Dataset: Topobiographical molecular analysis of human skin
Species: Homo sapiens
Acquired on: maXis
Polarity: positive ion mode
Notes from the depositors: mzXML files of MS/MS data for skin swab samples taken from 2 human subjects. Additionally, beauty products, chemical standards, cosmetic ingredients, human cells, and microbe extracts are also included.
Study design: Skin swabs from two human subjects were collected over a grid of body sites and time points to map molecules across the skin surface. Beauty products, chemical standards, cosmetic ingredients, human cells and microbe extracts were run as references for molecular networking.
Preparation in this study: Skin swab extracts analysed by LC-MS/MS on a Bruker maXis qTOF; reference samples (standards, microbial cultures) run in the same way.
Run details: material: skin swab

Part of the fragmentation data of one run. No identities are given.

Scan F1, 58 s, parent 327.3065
285.2781(100)
267.2672(23)
303.2899(19)
286.2837(17)
127.1475(8)
325.2772(6)
131.1100(6)
97.1000(6)
105.0296(5)
139.1111(5)

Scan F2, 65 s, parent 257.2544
103.0735(100)
135.1136(86)
159.1353(71)
117.0883(70)
201.1831(68)
131.1138(51)
139.1109(48)
219.2085(42)
129.0985(39)
126.0937(34)

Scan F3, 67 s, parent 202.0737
188.0700(100)
146.0588(46)
115.0535(20)
142.0667(18)
200.1981(10)
118.0639(9)
143.0696(8)
144.0823(8)
97.9879(7)
117.0558(7)

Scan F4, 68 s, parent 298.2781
257.2465(100)
239.2372(18)
275.2568(17)
103.0736(12)
258.2469(11)
177.0857(10)
161.0648(6)
139.1097(6)
212.0048(6)
109.1006(6)

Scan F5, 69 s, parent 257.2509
103.0752(100)
187.1649(65)
117.0882(53)
139.1109(50)
159.1384(48)
149.1294(47)
167.1463(45)
121.1001(43)
219.2077(41)
97.0983(35)

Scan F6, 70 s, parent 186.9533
146.0580(100)
143.0712(32)
115.0525(30)
147.0607(26)
170.0548(23)
144.0807(22)
118.0620(21)
117.0551(17)
125.1045(9)
142.0657(9)

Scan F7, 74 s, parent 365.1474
118.0617(100)
188.0697(87)
156.0878(57)
285.2728(57)
131.9309(54)
205.0917(54)
349.2591(54)
203.1032(51)
206.0977(51)
214.0535(51)

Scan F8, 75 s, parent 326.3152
285.2773(100)
286.2802(32)
267.2660(16)
303.2888(15)
109.0994(12)
201.1792(9)
249.2588(6)
95.0851(5)
117.1065(4)
139.1542(4)

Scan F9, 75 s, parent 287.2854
285.2761(100)
187.1665(16)
173.1517(15)
103.0736(15)
153.1262(14)
131.1048(11)
167.1413(11)
183.1100(11)
195.1693(11)
154.1316(10)

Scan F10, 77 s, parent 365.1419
146.0608(100)
159.0976(83)
166.0865(77)
217.0658(77)
277.1537(77)
341.2464(77)
118.0669(73)
184.0286(67)
188.0664(67)
233.1501(67)

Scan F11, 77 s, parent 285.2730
103.0757(100)
139.1094(54)
111.0802(53)
125.0940(49)
215.1980(48)
159.1356(46)
187.1671(45)
173.1545(44)
111.1165(43)
149.1319(42)

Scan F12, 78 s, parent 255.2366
111.0802(100)
139.1073(82)
143.1068(67)
133.0831(64)
115.0737(59)
117.0872(59)
194.1125(59)
195.1748(59)
159.1326(56)
218.2008(56)

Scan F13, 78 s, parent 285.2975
103.0741(100)
145.1239(85)
129.0896(54)
111.0803(50)
131.1088(50)
121.0995(46)
107.0831(43)
267.2595(43)
125.1312(41)
167.1362(39)

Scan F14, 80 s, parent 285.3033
103.0747(100)
117.0891(71)
215.1947(49)
187.1687(45)
191.1821(40)
201.1818(39)
111.0808(38)
123.1149(38)
177.1588(37)
118.0935(36)

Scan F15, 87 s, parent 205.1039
188.0696(100)
146.0592(34)
189.0727(13)
144.0789(9)
115.0527(9)
118.0630(8)
159.0908(5)
117.0558(5)
142.0634(5)
130.0639(5)

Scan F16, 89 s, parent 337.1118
269.1006(100)
121.0637(89)
151.0934(75)
223.0942(75)
272.0210(75)
331.2249(75)
178.0951(71)
315.2166(71)
189.0711(68)
227.0672(68)

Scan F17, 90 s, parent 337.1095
335.2134(100)
194.1180(68)
152.0064(65)
137.0957(59)
294.0421(57)
153.0524(51)
252.0092(49)
335.1641(35)

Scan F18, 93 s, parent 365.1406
165.0862(100)
363.1542(84)
191.1160(78)
326.1175(78)
108.0440(75)
130.0649(72)
137.0025(62)
255.0973(62)
281.0464(59)
303.2913(59)

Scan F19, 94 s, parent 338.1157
183.1019(100)
139.0533(81)
273.0811(69)
288.9809(67)
110.0704(61)
223.0913(58)
240.1569(58)
180.9962(56)
206.0823(56)
141.1123(53)

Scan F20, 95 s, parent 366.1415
366.1399(100)
251.0961(31)
289.1430(22)
364.2145(22)
243.0865(21)
253.0184(20)
343.1918(20)

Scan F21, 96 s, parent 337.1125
335.1704(100)
123.0471(76)
145.0863(62)
225.9960(62)
104.0559(57)
156.1374(57)
277.0677(57)
285.2685(57)
224.1080(51)
183.1032(49)

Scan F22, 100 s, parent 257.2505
153.1254(100)
117.0896(83)
181.1566(71)
201.1830(71)
149.1317(70)
153.1606(70)
173.1526(68)
163.1448(64)
101.0580(61)
195.9075(61)

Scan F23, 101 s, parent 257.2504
257.2479(100)
103.0749(31)
187.1680(23)
159.1369(12)
168.1427(10)
117.0891(9)
125.0955(9)
139.1152(8)
237.0766(8)
123.1155(8)

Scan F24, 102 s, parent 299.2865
257.2444(100)
275.2578(29)
258.2498(25)
239.2344(16)
276.2608(13)
201.1911(11)
283.1748(8)
240.2401(8)
153.1286(7)
111.1221(7)

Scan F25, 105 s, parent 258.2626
219.2062(100)
173.1523(71)
140.1102(62)
181.1602(60)
117.0949(53)
256.2620(48)
226.0137(47)
183.1368(45)
191.1653(45)
115.0757(41)

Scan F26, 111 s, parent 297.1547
257.2456(100)
275.2566(26)
258.2483(20)
239.2345(19)
131.1100(13)
177.0838(13)
95.0851(7)
139.0862(7)
111.1137(7)
107.0420(6)

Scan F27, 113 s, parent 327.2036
285.2765(100)
267.2673(30)
286.2796(25)
327.2066(14)
303.2858(11)
91.0518(9)
243.2293(8)
181.1590(8)
131.1055(8)
224.2093(8)

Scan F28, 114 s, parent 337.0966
335.1654(100)
203.1060(51)
110.0663(44)
165.1706(44)
156.0877(42)
285.8733(42)
335.2256(33)
321.1020(31)

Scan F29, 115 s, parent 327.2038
285.2777(100)
286.2802(23)
267.2641(18)
133.0847(8)
303.2875(8)
103.0759(7)
304.2920(7)
165.1578(6)
123.1170(6)
215.1951(6)

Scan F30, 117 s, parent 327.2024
285.2771(100)
286.2809(26)
303.2875(22)
267.2682(12)
304.2925(10)
133.0842(10)
177.1085(8)
137.1319(7)
215.2020(7)
249.2569(6)

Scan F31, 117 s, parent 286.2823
286.2803(100)
215.1967(44)
201.1831(41)
135.1180(40)
187.1692(39)
109.0986(36)
153.1288(33)
173.1490(33)
202.1876(31)
177.1637(27)

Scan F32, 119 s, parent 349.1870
349.1820(100)
185.0807(18)
120.0794(10)
125.0623(9)
161.0674(7)
206.0807(6)
153.0539(6)
302.1294(6)
327.0988(6)
100.0732(5)

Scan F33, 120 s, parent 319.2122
171.0977(100)
197.0754(11)
261.0574(10)
172.0992(8)
188.0711(7)
167.0747(7)
173.0951(7)
221.0502(6)
286.1628(6)
156.0804(6)

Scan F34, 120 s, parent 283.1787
103.0729(100)
139.1080(69)
117.0887(60)
265.2475(38)
187.1662(36)
173.1537(35)
153.1249(30)
121.1031(25)
225.1184(25)
111.1118(24)

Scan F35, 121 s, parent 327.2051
285.2760(100)
303.2858(47)
286.2795(20)
267.2666(16)
287.2791(14)
133.0872(10)
221.1360(10)
239.1415(8)
123.1140(8)
121.0961(8)

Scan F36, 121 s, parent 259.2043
156.1375(100)
257.2446(36)
157.1422(16)
188.0692(10)
103.0751(9)
163.1438(7)
135.1162(5)
139.1097(5)
145.0754(4)
145.1240(4)

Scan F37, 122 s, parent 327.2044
285.2762(100)
303.2884(32)
286.2794(28)
249.2590(14)
267.2689(14)
133.0872(11)
287.2829(11)
313.1868(7)
229.2115(7)
200.1700(7)

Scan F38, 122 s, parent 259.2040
156.1378(100)
257.2464(35)
157.1409(11)
117.0893(8)
103.0744(6)
219.2085(6)
259.2005(5)
99.0799(5)
123.1204(4)
163.1480(4)

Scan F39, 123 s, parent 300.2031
257.2460(100)
137.0589(27)
258.2482(20)
275.2576(19)
283.1766(17)
239.2336(15)
285.2679(15)
133.0841(12)
131.1032(12)
137.1315(9)

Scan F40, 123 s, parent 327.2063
285.2776(100)
286.2817(30)
303.2881(28)
267.2652(17)
133.0805(13)
283.1616(10)
109.1002(7)
219.2124(7)
117.0894(6)
272.0901(6)

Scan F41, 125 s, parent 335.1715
333.1347(100)
167.0675(85)
137.0614(74)
303.0907(74)
132.0428(71)
257.2518(71)
222.0740(68)
120.0792(65)
106.0366(62)
159.0927(62)

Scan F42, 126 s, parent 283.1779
117.0887(100)
133.0850(100)
181.1606(96)
103.0746(87)
153.1278(80)
111.1159(78)
187.1679(73)
139.1099(71)
145.1229(71)
177.1148(71)

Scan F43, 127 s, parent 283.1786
133.0857(100)
163.1455(52)
177.1133(44)
171.0975(32)
125.0968(29)
103.0753(28)
120.0792(28)
177.1618(28)
239.1505(27)
219.1976(25)

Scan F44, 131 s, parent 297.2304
257.2462(100)
283.1731(66)
258.2494(25)
133.0849(22)
275.2573(18)
149.1139(17)
239.2337(17)
239.1453(11)
177.1102(10)
117.0893(9)

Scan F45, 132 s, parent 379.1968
379.1938(100)
233.0658(23)
149.0622(8)
224.1022(8)
268.0777(8)
187.1352(8)
121.0397(7)
221.0885(7)
231.0452(7)
196.0592(7)

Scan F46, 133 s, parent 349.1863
349.1813(100)
185.0789(30)
153.0560(9)
125.0588(7)
139.0358(6)
186.0861(6)
154.0612(5)
95.0129(3)
211.0766(3)
329.1406(3)

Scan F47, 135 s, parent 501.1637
501.1563(100)
115.9948(6)
117.0679(6)
363.1913(6)
199.0044(6)
343.0266(6)
425.7119(6)
111.0426(6)
243.1395(6)
269.1400(6)

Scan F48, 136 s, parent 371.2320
133.0843(100)
177.1112(37)
327.1979(29)
371.2280(25)
357.2096(22)
171.1014(20)
221.1337(13)
195.1193(12)
369.1174(12)
283.1752(11)

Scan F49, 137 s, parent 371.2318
133.0846(100)
177.1114(66)
221.1393(28)
178.1137(15)
327.2034(14)
265.1586(14)
283.1761(13)
357.2046(12)
166.0865(8)
211.1285(8)

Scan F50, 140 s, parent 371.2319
133.0844(100)
177.1113(65)
221.1364(27)
327.2003(25)
369.3018(12)
280.0311(10)
328.2009(9)
112.9911(9)
163.0364(9)
353.8518(9)

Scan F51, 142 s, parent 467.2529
467.2461(100)
251.1186(16)
241.1411(12)
351.0563(12)
132.0931(11)
267.1205(11)
406.7147(10)
380.6899(9)
243.0807(9)
211.1114(8)

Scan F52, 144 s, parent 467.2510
467.2442(100)
250.0691(7)
371.2298(7)
329.0684(5)
267.0923(5)
283.1503(5)
279.1192(5)
215.1427(5)
251.0365(5)
280.1075(5)

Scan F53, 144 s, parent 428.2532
411.2207(100)
412.2244(22)
261.1292(16)
155.0687(13)
195.1165(11)
349.1855(10)
393.2079(10)
133.0835(9)
305.1577(9)
217.1000(8)

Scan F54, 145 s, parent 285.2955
283.1510(100)
103.0746(44)
111.1200(34)
283.1153(31)
93.0702(25)
211.0910(25)
112.0883(24)
215.1978(24)
247.2343(24)
137.0654(23)

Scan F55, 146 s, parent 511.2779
197.0766(100)
432.2757(87)
509.5727(79)
105.0398(76)
455.8399(76)
477.2588(68)
309.1851(66)
325.1490(66)
329.1586(66)
437.0175(66)

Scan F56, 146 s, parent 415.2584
133.0848(100)
177.1097(46)
221.1361(27)
265.1660(21)
371.2272(19)
283.1729(19)
411.7014(16)
327.1955(13)
397.6993(13)
412.2115(11)

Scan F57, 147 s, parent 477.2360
477.2290(100)
143.1167(9)
416.2418(5)
152.0506(4)
475.1719(4)
137.0565(4)
458.2754(3)
136.0571(3)
96.0609(3)
153.0500(3)

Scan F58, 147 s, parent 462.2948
445.2634(100)
446.2695(24)
177.1124(20)
133.0832(15)
462.2949(15)
147.0809(13)
447.2647(12)
207.1208(11)
239.1504(11)
265.1363(11)

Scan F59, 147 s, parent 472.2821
455.2466(100)
456.2534(45)
305.1548(22)
472.2773(20)
261.1344(12)
283.1481(12)
130.0627(12)
408.1992(11)
110.0726(10)
161.1203(10)

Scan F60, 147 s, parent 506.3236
489.2859(100)
490.2894(25)
133.0850(17)
209.0825(14)
328.1890(13)
189.1128(12)
502.7604(12)
143.1127(11)
196.1037(11)
261.1523(10)
